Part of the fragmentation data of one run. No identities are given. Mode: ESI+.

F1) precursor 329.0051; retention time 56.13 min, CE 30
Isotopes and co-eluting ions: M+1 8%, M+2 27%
++++ [above 60% of base peak]:
98.9847
++ [5-25%]:
159.0420 / 184.9699 / 174.9927 / 227.0167

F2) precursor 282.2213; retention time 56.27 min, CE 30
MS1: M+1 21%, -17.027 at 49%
++++ [above 60% of base peak]:
282.2218
++ [5-25%]:
135.9456 / 223.0643 / 225.0426 / 239.0959
+ [below 5%]:
114.9714 / 118.9425 / 57.0708 / 279.9677 / 193.8948 / 177.1264 / 69.0704 / 149.0233 / 115.1176

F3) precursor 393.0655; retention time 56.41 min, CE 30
++++ [above 60% of base peak]:
149.0236
+++ [25-60%]:
150.0269
++ [5-25%]:
266.9250 / 71.0863 / 248.9144 / 308.9726 / 57.0708 / 209.0812 / 167.0349 / 151.0290 / 226.8937 / 191.0710 / 208.8835 / 168.0376 / 250.8935 / 72.0894
+ [below 5%]:
225.8863 / 210.0846

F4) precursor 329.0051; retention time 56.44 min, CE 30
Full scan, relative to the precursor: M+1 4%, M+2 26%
++++ [above 60% of base peak]:
98.9848
++ [5-25%]:
184.9695 / 159.0418 / 174.9929
+ [below 5%]:
176.9893 / 202.9644 / 160.9177

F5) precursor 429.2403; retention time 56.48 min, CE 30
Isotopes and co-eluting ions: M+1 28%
++++ [above 60% of base peak]:
327.0781
+++ [25-60%]:
237.8187 / 199.1723 / 123.8509

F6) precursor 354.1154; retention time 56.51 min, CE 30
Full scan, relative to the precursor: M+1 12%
++++ [above 60% of base peak]:
269.0143 / 311.0628
+++ [25-60%]:
226.9671 / 325.1844 / 288.8818 / 270.8396 / 172.7871 / 82.9010 / 166.9811 / 149.8684 / 239.0990 / 105.9661

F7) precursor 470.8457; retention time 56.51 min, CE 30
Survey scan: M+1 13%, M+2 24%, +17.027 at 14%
++++ [above 60% of base peak]:
200.0319 / 118.8616 / 117.1052 / 54.0607

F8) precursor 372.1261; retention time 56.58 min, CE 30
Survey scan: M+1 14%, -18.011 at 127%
++++ [above 60% of base peak]:
226.9670
+++ [25-60%]:
269.0147 / 184.9701 / 208.9563
++ [5-25%]:
227.0162 / 244.9767 / 91.0578 / 270.0148 / 227.9688 / 252.7263 / 147.0647 / 183.9120 / 74.9640 / 150.9151 / 102.9280

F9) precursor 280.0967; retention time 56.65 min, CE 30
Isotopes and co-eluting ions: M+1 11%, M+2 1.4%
++++ [above 60% of base peak]:
149.0236 / 135.9456
+++ [25-60%]:
153.9562 / 179.0005 / 221.0471
++ [5-25%]:
177.9926 / 160.9897 / 118.9431 / 196.0031 / 150.0269 / 136.9539 / 205.0162 / 209.0814 / 191.0705 / 57.0708 / 220.0396 / 162.9689 / 163.9772

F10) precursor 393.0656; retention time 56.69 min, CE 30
++++ [above 60% of base peak]:
149.0237
+++ [25-60%]:
150.0270
++ [5-25%]:
71.0863 / 266.9254 / 248.9148 / 57.0708 / 308.9718 / 209.0813 / 167.0348 / 151.0284 / 226.8933 / 72.0897 / 191.0706 / 210.0845 / 208.8834 / 168.0375
+ [below 5%]:
264.9097 / 225.8844

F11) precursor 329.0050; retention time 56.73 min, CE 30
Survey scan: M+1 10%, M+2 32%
++++ [above 60% of base peak]:
98.9848
++ [5-25%]:
159.0420 / 184.9698 / 174.9928
+ [below 5%]:
160.9169 / 227.0175

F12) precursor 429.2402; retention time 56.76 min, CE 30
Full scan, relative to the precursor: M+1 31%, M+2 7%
++++ [above 60% of base peak]:
327.0779
+++ [25-60%]:
308.8049 / 180.7926 / 241.9782

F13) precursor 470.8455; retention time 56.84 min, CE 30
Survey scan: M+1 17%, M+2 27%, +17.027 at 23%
++++ [above 60% of base peak]:
91.5906 / 91.5966
+++ [25-60%]:
326.1388 / 247.5972 / 158.4706 / 138.2795 / 202.4372 / 221.9168 / 350.5091 / 242.5041 / 74.5395 / 116.7981 / 58.7453 / 69.6701
++ [5-25%]:
60.5050

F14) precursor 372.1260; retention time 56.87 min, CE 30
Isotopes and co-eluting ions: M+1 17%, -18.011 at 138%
++++ [above 60% of base peak]:
226.9674
+++ [25-60%]:
269.0145
++ [5-25%]:
208.9566 / 184.9698 / 244.9777 / 227.9701 / 227.0173 / 186.9366 / 91.0584 / 286.0139 / 346.6718 / 269.0629 / 292.1531 / 285.8286 / 101.0601

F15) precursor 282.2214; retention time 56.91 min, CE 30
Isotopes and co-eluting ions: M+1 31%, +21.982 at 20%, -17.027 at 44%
++++ [above 60% of base peak]:
282.2219
++ [5-25%]:
135.9458 / 97.1017 / 149.0237 / 160.9900
+ [below 5%]:
150.0280 / 57.0706 / 73.0580 / 153.9558 / 122.1154 / 129.8843

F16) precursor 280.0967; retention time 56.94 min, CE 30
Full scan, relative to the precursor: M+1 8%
++++ [above 60% of base peak]:
149.0237 / 135.9456
+++ [25-60%]:
153.9563 / 179.0005 / 221.0474 / 160.9899
++ [5-25%]:
177.9925 / 118.9430 / 196.0032 / 150.0270 / 136.9539 / 209.0813 / 205.0161 / 220.0394 / 191.0709 / 57.0708 / 162.9695 / 130.9794

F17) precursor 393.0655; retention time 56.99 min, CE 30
++++ [above 60% of base peak]:
149.0236
+++ [25-60%]:
150.0269
++ [5-25%]:
71.0863 / 266.9254 / 248.9138 / 57.0708 / 167.0342 / 209.0811 / 308.9711 / 210.0845 / 151.0284 / 226.8937 / 168.0382 / 208.8836 / 191.0708
+ [below 5%]:
192.0746 / 72.0893 / 225.8864

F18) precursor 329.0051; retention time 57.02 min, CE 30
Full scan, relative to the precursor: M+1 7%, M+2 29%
++++ [above 60% of base peak]:
98.9848
++ [5-25%]:
159.0419 / 174.9927 / 184.9694
+ [below 5%]:
227.0163 / 202.9643 / 176.9897

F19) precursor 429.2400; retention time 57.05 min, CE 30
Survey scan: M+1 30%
++++ [above 60% of base peak]:
327.0789
++ [5-25%]:
121.4778 / 159.0757 / 91.5953 / 327.5797 / 264.8305 / 55.3173 / 57.2379

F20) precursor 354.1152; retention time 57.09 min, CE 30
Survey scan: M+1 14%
++++ [above 60% of base peak]:
269.0142
+++ [25-60%]:
226.9665 / 210.9731 / 311.0607 / 230.8711 / 124.1403 / 143.9887

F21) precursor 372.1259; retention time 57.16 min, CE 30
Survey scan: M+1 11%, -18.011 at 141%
++++ [above 60% of base peak]:
226.9669
+++ [25-60%]:
269.0138 / 208.9560
++ [5-25%]:
184.9701 / 244.9779 / 91.0580 / 227.0161 / 285.0098 / 129.0548 / 270.0169 / 286.0096 / 308.1364 / 227.9692 / 328.8700 / 355.0716 / 73.0476 / 73.0744

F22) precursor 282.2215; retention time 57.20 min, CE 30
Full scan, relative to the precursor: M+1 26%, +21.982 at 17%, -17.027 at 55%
++++ [above 60% of base peak]:
282.2220
++ [5-25%]:
135.9449 / 225.0435 / 223.0642 / 153.9555
+ [below 5%]:
239.0968 / 169.0144 / 57.0706 / 149.0233 / 79.0066 / 114.9720

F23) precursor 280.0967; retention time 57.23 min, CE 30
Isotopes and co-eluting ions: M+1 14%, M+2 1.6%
++++ [above 60% of base peak]:
149.0236
+++ [25-60%]:
135.9456 / 153.9563 / 179.0006
++ [5-25%]:
221.0473 / 177.9925 / 160.9899 / 150.0271 / 118.9430 / 196.0031 / 136.9539 / 209.0812 / 205.0161 / 220.0393 / 191.0699 / 57.0707 / 162.9688 / 90.9482

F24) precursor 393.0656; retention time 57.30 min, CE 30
++++ [above 60% of base peak]:
149.0236 / 150.0270
++ [5-25%]:
266.9250 / 71.0864 / 248.9147 / 57.0708 / 167.0343 / 209.0816 / 226.8934 / 308.9705 / 151.0281 / 208.8834 / 191.0711 / 210.0849 / 250.8941 / 72.0896
+ [below 5%]:
192.0738 / 225.8859

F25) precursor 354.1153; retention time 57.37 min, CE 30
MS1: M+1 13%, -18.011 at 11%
++++ [above 60% of base peak]:
269.0152 / 226.9679 / 270.8681
+++ [25-60%]:
251.0027 / 270.8396 / 345.3563 / 235.1479 / 233.8972 / 107.0043

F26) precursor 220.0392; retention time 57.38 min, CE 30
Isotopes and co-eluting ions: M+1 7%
++++ [above 60% of base peak]:
136.9535 / 118.9431 / 103.0396 / 205.1585
+++ [25-60%]:
153.9558 / 196.0049 / 177.9923 / 207.1979 / 155.9327 / 101.0602 / 99.0443 / 135.9458 / 123.0806 / 141.0921 / 59.0502 / 203.1434 / 169.9817 / 85.1094

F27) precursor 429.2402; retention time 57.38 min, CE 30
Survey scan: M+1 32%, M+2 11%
++++ [above 60% of base peak]:
327.0786
+++ [25-60%]:
175.1210 / 149.0436 / 311.2950

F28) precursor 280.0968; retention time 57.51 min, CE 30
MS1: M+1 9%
++++ [above 60% of base peak]:
149.0236 / 135.9457
+++ [25-60%]:
153.9562 / 179.0004 / 221.0474
++ [5-25%]:
160.9899 / 177.9924 / 196.0032 / 150.0270 / 118.9432 / 136.9538 / 209.0813 / 205.0160 / 191.0707 / 220.0396 / 57.0708 / 162.9691 / 130.9798

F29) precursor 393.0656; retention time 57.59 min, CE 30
++++ [above 60% of base peak]:
149.0236
+++ [25-60%]:
150.0270
++ [5-25%]:
266.9244 / 71.0863 / 248.9149 / 57.0708 / 308.9718 / 209.0814 / 167.0342 / 168.0375 / 226.8937 / 191.0710 / 210.0849 / 192.0737 / 225.8863 / 151.0288 / 72.0896 / 208.8832

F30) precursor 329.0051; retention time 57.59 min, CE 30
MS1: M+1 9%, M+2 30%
++++ [above 60% of base peak]:
98.9848
++ [5-25%]:
159.0421 / 184.9694 / 174.9927
+ [below 5%]:
227.0166

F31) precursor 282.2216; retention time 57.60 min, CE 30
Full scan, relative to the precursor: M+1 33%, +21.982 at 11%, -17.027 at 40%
++++ [above 60% of base peak]:
282.2217
++ [5-25%]:
178.9996 / 153.9572 / 135.9455
+ [below 5%]:
239.0961 / 225.0435 / 193.1940 / 95.0867 / 118.9433 / 113.1539 / 72.0010

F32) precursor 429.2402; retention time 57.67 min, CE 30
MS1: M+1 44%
++++ [above 60% of base peak]:
327.0779 / 91.5919
+++ [25-60%]:
157.5202 / 234.9638 / 123.2818
++ [5-25%]:
86.1292 / 179.4939 / 95.1092 / 54.1040

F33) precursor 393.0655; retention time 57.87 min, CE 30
++++ [above 60% of base peak]:
149.0237
+++ [25-60%]:
150.0270
++ [5-25%]:
266.9248 / 248.9145 / 57.0708 / 71.0863 / 308.9716 / 151.0283 / 209.0814 / 167.0341 / 226.8933 / 191.0703 / 208.8842 / 168.0379 / 250.8937 / 210.0849
+ [below 5%]:
225.8862 / 72.0895

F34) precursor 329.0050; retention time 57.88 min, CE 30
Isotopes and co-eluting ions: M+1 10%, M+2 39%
++++ [above 60% of base peak]:
98.9848
++ [5-25%]:
159.0421 / 184.9688 / 174.9921
+ [below 5%]:
176.9891 / 227.0173

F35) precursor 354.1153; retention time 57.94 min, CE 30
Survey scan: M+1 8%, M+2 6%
++++ [above 60% of base peak]:
269.0133 / 270.8396 / 226.9671 / 251.0035 / 311.0615
+++ [25-60%]:
136.0625 / 208.9870 / 104.1445 / 234.7924 / 67.0873

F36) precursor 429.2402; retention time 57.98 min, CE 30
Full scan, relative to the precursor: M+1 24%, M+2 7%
++++ [above 60% of base peak]:
327.0789
+++ [25-60%]:
328.0821 / 346.1020 / 156.1399

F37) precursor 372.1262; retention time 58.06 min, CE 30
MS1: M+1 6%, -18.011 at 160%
++++ [above 60% of base peak]:
226.9670
+++ [25-60%]:
269.0136 / 208.9562
++ [5-25%]:
184.9700 / 244.9776 / 227.0176 / 91.0581 / 227.9691 / 129.0548 / 186.9353 / 329.0721 / 229.9558 / 241.9517 / 304.9915 / 111.0449 / 197.9569

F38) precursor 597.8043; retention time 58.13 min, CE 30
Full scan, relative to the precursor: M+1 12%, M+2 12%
++++ [above 60% of base peak]:
91.5914
+++ [25-60%]:
126.5200
++ [5-25%]:
273.3368 / 261.4423 / 78.5536 / 92.7937 / 103.9534 / 155.5829 / 55.9194 / 51.2483 / 63.8554

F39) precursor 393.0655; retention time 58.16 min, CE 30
++++ [above 60% of base peak]:
149.0237
+++ [25-60%]:
150.0271
++ [5-25%]:
266.9251 / 71.0863 / 248.9147 / 57.0708 / 308.9721 / 209.0811 / 191.0702 / 167.0342 / 226.8932 / 210.0845 / 208.8832 / 168.0375 / 151.0284
+ [below 5%]:
72.0896 / 58.0741 / 192.0740

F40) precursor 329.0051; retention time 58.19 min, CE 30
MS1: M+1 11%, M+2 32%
++++ [above 60% of base peak]:
98.9848
++ [5-25%]:
159.0419 / 184.9698 / 174.9926
+ [below 5%]:
160.9167 / 202.9643 / 227.0161 / 176.9897

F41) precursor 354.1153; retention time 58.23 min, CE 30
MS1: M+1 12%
++++ [above 60% of base peak]:
226.9679 / 269.0148 / 251.0036 / 270.8405
+++ [25-60%]:
221.8657 / 100.8709 / 270.8674 / 202.2227 / 236.1534 / 212.0240 / 338.0639 / 64.0361

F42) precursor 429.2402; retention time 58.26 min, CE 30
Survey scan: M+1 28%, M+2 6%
++++ [above 60% of base peak]:
327.0782
+++ [25-60%]:
260.9559 / 258.8421 / 217.8351

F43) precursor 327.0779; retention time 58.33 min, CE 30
++++ [above 60% of base peak]:
98.9848
++ [5-25%]:
327.0773 / 174.9927 / 159.0421

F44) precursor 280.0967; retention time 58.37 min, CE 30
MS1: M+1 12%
++++ [above 60% of base peak]:
149.0236 / 135.9456
+++ [25-60%]:
153.9563 / 179.0005 / 221.0472 / 160.9900
++ [5-25%]:
177.9926 / 150.0271 / 118.9431 / 196.0033 / 136.9538 / 205.0161 / 209.0809 / 191.0709 / 162.9690 / 57.0708 / 220.0394 / 90.9485

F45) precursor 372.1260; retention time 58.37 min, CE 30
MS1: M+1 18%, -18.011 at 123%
++++ [above 60% of base peak]:
226.9673
+++ [25-60%]:
269.0140 / 184.9691 / 208.9566
++ [5-25%]:
244.9780 / 227.0159 / 91.0582 / 73.0475 / 132.0788 / 118.8997 / 299.9487 / 211.2131 / 100.0309

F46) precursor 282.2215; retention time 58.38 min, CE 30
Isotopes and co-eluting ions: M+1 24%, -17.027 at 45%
++++ [above 60% of base peak]:
282.2216
++ [5-25%]:
135.9461 / 225.0431 / 153.9562
+ [below 5%]:
223.0636 / 144.0824 / 112.8964 / 116.9218

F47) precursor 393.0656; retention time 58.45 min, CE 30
++++ [above 60% of base peak]:
149.0237
+++ [25-60%]:
150.0270
++ [5-25%]:
71.0864 / 248.9146 / 266.9250 / 57.0708 / 167.0347 / 308.9728 / 226.8940 / 209.0813 / 191.0709 / 208.8841 / 210.0846 / 151.0291 / 168.0373 / 250.8936
+ [below 5%]:
72.0896 / 225.8861

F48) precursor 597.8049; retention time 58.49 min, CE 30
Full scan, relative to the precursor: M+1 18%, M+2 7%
++++ [above 60% of base peak]:
91.5940 / 308.9723
+++ [25-60%]:
153.2689 / 101.5395 / 592.6705 / 62.7553 / 85.3985 / 85.5397 / 223.4857 / 84.7246 / 104.6441 / 53.7948 / 73.2929 / 80.3752 / 77.0381 / 64.6228

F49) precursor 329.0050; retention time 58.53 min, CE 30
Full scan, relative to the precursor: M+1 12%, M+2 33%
++++ [above 60% of base peak]:
98.9847
++ [5-25%]:
174.9925 / 184.9697 / 159.0419
+ [below 5%]:
227.0166 / 202.9645 / 160.9171 / 176.9892 / 235.0501

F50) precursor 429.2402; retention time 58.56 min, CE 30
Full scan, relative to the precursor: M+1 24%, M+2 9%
++++ [above 60% of base peak]:
91.5925 / 327.0799
++ [5-25%]:
174.3926 / 417.4903 / 116.5336 / 279.6431 / 121.0166 / 153.6847 / 51.5567

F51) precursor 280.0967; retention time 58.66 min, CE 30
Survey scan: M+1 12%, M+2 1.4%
++++ [above 60% of base peak]:
149.0237 / 135.9457
+++ [25-60%]:
153.9563 / 179.0005 / 221.0473
++ [5-25%]:
160.9900 / 177.9925 / 118.9431 / 150.0270 / 196.0030 / 136.9538 / 209.0810 / 205.0162 / 57.0708 / 191.0705 / 90.9484 / 162.9693 / 130.9793

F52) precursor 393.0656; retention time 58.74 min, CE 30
++++ [above 60% of base peak]:
149.0236
+++ [25-60%]:
150.0270
++ [5-25%]:
266.9251 / 248.9148 / 71.0864 / 57.0708 / 308.9718 / 209.0808 / 167.0343 / 191.0710 / 226.8937 / 151.0293 / 208.8832 / 225.8862 / 210.0849 / 250.8941
+ [below 5%]:
168.0374 / 351.0198

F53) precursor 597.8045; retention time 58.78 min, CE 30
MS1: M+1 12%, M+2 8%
++++ [above 60% of base peak]:
91.5923
+++ [25-60%]:
195.4561
++ [5-25%]:
193.8876 / 234.2207 / 79.9983 / 80.6586

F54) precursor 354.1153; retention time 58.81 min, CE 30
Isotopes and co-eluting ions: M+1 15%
++++ [above 60% of base peak]:
226.9667 / 269.0147 / 299.9584 / 255.0744 / 327.6535 / 279.2318
+++ [25-60%]:
163.8640 / 82.0934 / 88.8891

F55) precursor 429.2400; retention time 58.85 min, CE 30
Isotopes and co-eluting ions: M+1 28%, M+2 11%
++++ [above 60% of base peak]:
327.0790 / 91.5907 / 91.5960
+++ [25-60%]:
239.4068 / 340.7981 / 209.3400 / 89.6805 / 203.5508 / 98.1626 / 172.4330 / 144.4478 / 161.0017 / 93.5362 / 69.4731 / 62.8443 / 68.2715 / 68.8006 / 55.3789

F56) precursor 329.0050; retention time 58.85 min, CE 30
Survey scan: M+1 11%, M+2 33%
++++ [above 60% of base peak]:
98.9848
++ [5-25%]:
159.0421 / 184.9695 / 174.9927 / 227.0165
+ [below 5%]:
160.9173 / 176.9894

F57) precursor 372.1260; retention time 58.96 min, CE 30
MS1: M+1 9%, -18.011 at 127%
++++ [above 60% of base peak]:
226.9669
+++ [25-60%]:
269.0128 / 208.9572 / 184.9696
++ [5-25%]:
129.0557 / 91.0578 / 227.0171 / 244.9774 / 107.9086 / 168.9266 / 158.8679 / 272.0635 / 157.0598 / 177.1750

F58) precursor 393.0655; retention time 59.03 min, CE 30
++++ [above 60% of base peak]:
149.0237
+++ [25-60%]:
150.0271
++ [5-25%]:
266.9246 / 71.0864 / 57.0708 / 248.9143 / 167.0342 / 308.9717 / 209.0807 / 226.8935 / 151.0284 / 191.0699 / 168.0378 / 208.8830 / 225.8860 / 72.0895 / 250.8943
+ [below 5%]:
192.0744

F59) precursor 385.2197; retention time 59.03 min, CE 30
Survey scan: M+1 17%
++++ [above 60% of base peak]:
174.9853
+++ [25-60%]:
217.0317
++ [5-25%]:
259.0795 / 327.0786 / 301.1265 / 156.9758 / 248.7907 / 59.9934 / 181.9430
+ [below 5%]:
64.8861 / 59.9462

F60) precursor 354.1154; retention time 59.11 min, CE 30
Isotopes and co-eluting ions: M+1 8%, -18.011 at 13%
++++ [above 60% of base peak]:
269.0144 / 226.9673 / 270.8706
+++ [25-60%]:
311.0630 / 251.0040 / 287.1624 / 84.9108 / 135.8770 / 52.8986

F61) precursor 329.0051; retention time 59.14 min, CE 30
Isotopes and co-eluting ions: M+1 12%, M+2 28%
++++ [above 60% of base peak]:
98.9848
++ [5-25%]:
159.0423 / 184.9698 / 174.9927
+ [below 5%]:
160.9173 / 227.0164

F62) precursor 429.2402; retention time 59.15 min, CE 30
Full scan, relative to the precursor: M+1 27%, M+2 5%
++++ [above 60% of base peak]:
327.0789
+++ [25-60%]:
208.9605 / 242.2323 / 216.1986 / 401.1544 / 69.9477

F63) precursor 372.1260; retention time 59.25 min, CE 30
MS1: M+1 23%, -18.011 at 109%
++++ [above 60% of base peak]:
226.9673
+++ [25-60%]:
269.0136 / 208.9567
++ [5-25%]:
184.9698 / 91.0580 / 244.9775 / 227.9689 / 227.0169 / 147.0658 / 285.7837 / 90.9487 / 353.1486

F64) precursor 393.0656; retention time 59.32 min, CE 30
++++ [above 60% of base peak]:
149.0236
+++ [25-60%]:
150.0270 / 266.9248
++ [5-25%]:
71.0862 / 248.9144 / 57.0707 / 209.0809 / 308.9713 / 167.0343 / 191.0706 / 208.8839 / 210.0849 / 151.0285 / 226.8942 / 168.0373 / 192.0745 / 72.0896 / 250.8943

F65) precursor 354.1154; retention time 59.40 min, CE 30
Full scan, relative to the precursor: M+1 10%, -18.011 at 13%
++++ [above 60% of base peak]:
226.9679 / 269.0145 / 251.0036
+++ [25-60%]:
253.0206 / 270.8410

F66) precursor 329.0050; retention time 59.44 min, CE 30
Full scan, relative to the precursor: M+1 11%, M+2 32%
++++ [above 60% of base peak]:
98.9848
++ [5-25%]:
159.0426 / 174.9927 / 184.9700 / 176.9897
+ [below 5%]:
227.0166 / 160.9172

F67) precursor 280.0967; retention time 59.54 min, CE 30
++++ [above 60% of base peak]:
249.0083 / 118.9720 / 139.0638 / 60.9447

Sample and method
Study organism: Reticulitermes speratus
MS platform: Q Exactive
Sample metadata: sex: female; tissue: Secondary queen midgut content; organism: Reticulitermes speratus
